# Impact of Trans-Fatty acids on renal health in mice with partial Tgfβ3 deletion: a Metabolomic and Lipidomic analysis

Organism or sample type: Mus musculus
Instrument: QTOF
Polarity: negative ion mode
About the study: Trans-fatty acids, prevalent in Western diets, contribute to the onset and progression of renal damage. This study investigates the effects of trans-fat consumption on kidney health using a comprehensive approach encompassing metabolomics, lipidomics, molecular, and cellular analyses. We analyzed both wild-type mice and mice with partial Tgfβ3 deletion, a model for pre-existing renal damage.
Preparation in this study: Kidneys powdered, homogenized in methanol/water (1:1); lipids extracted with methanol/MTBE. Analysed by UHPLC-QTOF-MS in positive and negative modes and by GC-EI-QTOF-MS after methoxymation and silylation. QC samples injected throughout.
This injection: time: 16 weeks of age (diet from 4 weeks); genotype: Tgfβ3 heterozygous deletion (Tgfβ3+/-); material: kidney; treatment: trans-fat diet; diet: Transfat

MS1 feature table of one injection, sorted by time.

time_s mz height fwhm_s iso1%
1748 272.959 9.0e2 7 -
1749 160.988 3.1e3 32 -
1749 696.967 9.3e2 33 -
1749 264.999 8.6e2 34 -
1749 163.926 8.5e2 23 -
1750 213.915 1.1e3 54 -
1752 188.943 1.2e3 6 -
1752 1024.944 9.6e2 94 -
1753 160.976 2.7e3 28 -
1753 178.952 1.3e3 53 -
1755 105.014 1.1e3 108 -
1755 93.035 9.3e2 35 -
1755 424.983 9.2e2 53 -
1755 366.906 8.4e2 47 -
1755 270.979 8.4e2 12 -
1756 104.996 9.5e2 34 -
1756 430.928 8.9e2 102 -
1757 203.941 1.6e3 29 -
1757 238.934 8.6e2 11 -
1760 128.933 1.3e3 527 -
1760 119.946 1.0e3 38 -
1761 310.961 1.0e3 15 -
1762 89.025 9.0e2 8 -
1763 188.947 1.2e3 31 -
1763 290.935 9.7e2 15 -
1765 308.906 9.5e2 12 -
1765 219.952 9.0e2 11 -
1766 131.969 9.1e2 22 -
1767 269.131 8.4e2 18 -
1767 233.945 8.3e2 13 -
1769 213.016 8.7e2 11 -
1769 1012.928 8.5e2 44 -
1770 174.997 9.9e2 28 -
1770 96.939 9.7e2 16 -
1771 806.976 1.2e3 296 -
1771 522.969 1.1e3 59 -
1771 250.145 1.0e3 57 -
1771 438.968 1.0e3 25 -
1772 204.956 1.3e3 84 -
1772 151.896 8.5e2 11 -
1773 160.986 2.8e3 16 -
1773 272.960 9.8e2 28 -
1773 104.959 9.1e2 11 -
1774 324.889 1.3e3 12 -
1775 180.913 1.7e3 19 -
1775 375.844 1.1e3 191 -
1775 117.935 9.4e2 5 -
1775 1140.934 8.7e2 16 -
1776 188.945 1.4e3 22 -
1776 178.977 1.3e3 14 -
1776 154.992 1.2e3 16 -
1776 178.992 1.1e3 103 -
1776 789.945 9.1e2 37 -
1777 144.923 9.4e2 16 -
1778 219.967 1.2e3 89 -
1778 1049.934 9.3e2 339 -
1779 163.978 1.0e3 6 -
1779 104.996 8.3e2 20 -
1780 217.861 2.3e3 696 -
1780 946.950 1.0e3 334 -
1781 305.918 1.0e3 45 -
1783 134.988 9.7e2 5 -
1784 324.890 9.8e2 5 -
1785 160.989 3.1e3 61 -
1785 227.967 1.1e3 48 -
1785 628.965 1.0e3 66 -
1785 203.941 1.0e3 46 -
1786 340.984 1.0e3 8 -
1786 262.912 9.1e2 16 -
1786 339.988 9.0e2 51 -
1786 356.924 8.9e2 47 -
1787 97.946 1.1e3 26 -
1787 842.948 8.4e2 112 -
1788 134.961 8.7e2 33 -
1789 340.204 1.1e3 117 -
1790 143.937 1.2e3 160 -
1790 324.888 1.2e3 57 -
1790 411.880 1.1e3 246 -
1790 174.997 9.9e2 31 -
1791 458.001 2.0e3 295 -
1791 278.912 1.1e3 170 -
1791 876.952 8.7e2 23 -
1792 294.991 2.0e3 195 -
1792 236.929 1.1e3 68 -
1792 217.952 9.6e2 55 -
1792 157.931 9.6e2 12 -
1792 796.795 8.4e2 8 -
1792 131.968 8.4e2 12 -
1794 839.942 1.0e3 369 -
1794 216.939 9.8e2 11 -
1795 370.002 1.2e3 303 -
1797 160.976 2.5e3 32 -
1797 165.938 9.4e2 25 -
1797 507.875 8.8e2 13 -
1798 93.035 1.0e3 16 -
1798 294.886 8.5e2 56 -
1798 306.860 8.3e2 45 -
1799 290.935 1.4e3 40 -
1799 322.890 1.1e3 13 -
1800 303.913 1.0e3 63 -
